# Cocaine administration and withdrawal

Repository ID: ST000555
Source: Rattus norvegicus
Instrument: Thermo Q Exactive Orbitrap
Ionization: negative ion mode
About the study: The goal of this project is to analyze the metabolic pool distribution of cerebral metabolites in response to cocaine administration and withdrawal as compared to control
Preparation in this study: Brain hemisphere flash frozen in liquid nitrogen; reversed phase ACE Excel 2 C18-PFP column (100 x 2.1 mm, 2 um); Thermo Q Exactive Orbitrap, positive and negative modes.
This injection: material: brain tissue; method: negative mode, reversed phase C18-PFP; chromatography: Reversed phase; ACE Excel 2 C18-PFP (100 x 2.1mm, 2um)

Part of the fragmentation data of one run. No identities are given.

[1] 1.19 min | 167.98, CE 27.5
strong (>30%): 123.97 147.98
weak (<5%): 168.08

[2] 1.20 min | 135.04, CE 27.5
strong (>30%): 134.98
weak (<5%): 90.93 91.98

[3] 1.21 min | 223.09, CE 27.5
strong (>30%): 205.15 206.01

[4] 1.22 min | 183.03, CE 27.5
strong (>30%): 164.89
weak (<5%): 139.05

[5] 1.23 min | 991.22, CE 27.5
strong (>30%): 485.23 664.98 666.06 827.27 828.06 912.13
medium (5-30%): 486.19 502.98 503.99 604.94 606.03 708.37 749.08 750.06 768.07 870.30 911.45 930.12
weak (<5%): 340.96 383.20 384.20 442.85 545.26 546.22 587.86 667.01 707.28 767.20 829.05 869.44 929.36

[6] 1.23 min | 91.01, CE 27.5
strong (>30%): 90.92
medium (5-30%): 58.92 70.97
weak (<5%): 88.94

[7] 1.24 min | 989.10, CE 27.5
strong (>30%): 485.24 665.12 827.01
medium (5-30%): 383.15 503.05 604.90 707.28 749.06 766.97 869.28 911.13 929.10
weak (<5%): 545.20 586.95 647.17

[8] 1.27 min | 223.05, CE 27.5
strong (>30%): 205.17 206.01

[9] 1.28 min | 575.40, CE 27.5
strong (>30%): 515.28 536.10 545.05
medium (5-30%): 464.31 494.09 511.14
weak (<5%): 340.15 350.11 351.16 454.96 483.90 512.21 529.93 542.99 556.48 558.19

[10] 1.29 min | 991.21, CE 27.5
strong (>30%): 665.05 666.13 750.08 827.09 828.06 912.23
medium (5-30%): 340.84 503.09 504.14 546.36 604.84 606.01 707.20 708.35 749.10 767.15 768.11 870.34 911.12 929.10 930.09 971.16 972.18
weak (<5%): 342.00 383.22 442.73 443.81 485.18 545.18 574.79 575.90 587.04 587.89 647.04 648.19 829.07

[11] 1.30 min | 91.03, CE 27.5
strong (>30%): 90.98
medium (5-30%): 58.94 70.89
weak (<5%): 88.91

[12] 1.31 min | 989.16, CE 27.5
strong (>30%): 665.03 827.13 911.18
medium (5-30%): 485.16 502.60 503.30 545.34 574.86 604.97 647.03 707.29 748.73 749.35 767.24 869.38 928.95 971.07
weak (<5%): 340.83 737.16 766.63
